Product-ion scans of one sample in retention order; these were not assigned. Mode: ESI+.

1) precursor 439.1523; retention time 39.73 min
Other peaks (<20%): 118.0488,219.1597,322.8654,373.1527,418.2743,437.2184,437.2784
Main peaks (>20%): 235.1346,303.9800,311.9870,371.1601,372.1690,389.1796,436.3513

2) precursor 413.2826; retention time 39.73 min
Other peaks (<20%): 122.1003,193.9258,229.2731,244.8896,261.0141,301.1396,365.9760,367.1870,403.3231,411.2021
Main peaks (>20%): 215.9883,371.1659,411.2656,413.2838

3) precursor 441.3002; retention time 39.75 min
Other peaks (<20%): 146.1182
Main peaks (>20%): 165.1022,183.1047,244.1651,287.1415,309.2076,371.1634,372.1605,401.0498,438.2643,438.7772,438.9980,439.2514,441.2990

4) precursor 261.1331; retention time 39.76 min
Other peaks (<20%): 213.0666,235.1256,245.1762,259.1225,259.1667
Main peaks (>20%): 261.1322

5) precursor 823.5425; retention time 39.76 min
Main peaks (>20%): 122.0959,136.9829,171.1001,184.0760,232.1584,398.8740,447.3343,550.8124,576.4795,640.6144,652.5856,687.1968,743.2502,823.5370

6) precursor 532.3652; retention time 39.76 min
Main peaks (>20%): 136.0580,210.0464,226.9561,255.9237,279.1695,329.2368,336.2242,398.9375,431.3348,435.3385,455.4731,529.3660,529.8100,532.3652

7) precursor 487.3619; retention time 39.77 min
Main peaks (>20%): 119.0819,137.0574,158.9579,197.9797,216.9249,219.1304,240.9158,267.0513,308.9068,412.2760,418.3519,443.2967,485.3616,487.3600

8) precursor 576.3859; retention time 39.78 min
Main peaks (>20%): 120.0889,183.1720,287.2392,301.8858,323.8706,371.1642,372.1634,389.1683,440.9462,464.1349,507.1416,540.8404,573.8906,576.3832

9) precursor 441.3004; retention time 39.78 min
Other peaks (<20%): 373.2605,438.2664
Main peaks (>20%): 158.8651,213.8482,356.1651,371.1650,372.1631,373.1817,389.1697,395.3108,438.7812,439.1535,439.3006,441.2968

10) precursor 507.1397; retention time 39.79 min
Main peaks (>20%): 163.1097,176.9986,223.1528,265.9570,280.9102,292.9404,294.1808,371.1605,420.2782,504.3741,504.8179,505.2443,505.3159,505.4214

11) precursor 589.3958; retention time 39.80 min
Other peaks (<20%): 133.0999,139.1093,225.0702,226.1158,271.2014,386.1854,554.3645,555.8178,586.8882,587.4109,587.4781,587.5336,587.5463
Main peaks (>20%): 589.3907

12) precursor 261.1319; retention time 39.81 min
Other peaks (<20%): 149.1097,213.0199,248.1247,258.2802,259.1152
Main peaks (>20%): 261.1310

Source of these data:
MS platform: maXis
Dose: 2 mg per 100 uL
Material: plant feed
Run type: medium control
Data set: Autism MIA mouse model 20140808
Repository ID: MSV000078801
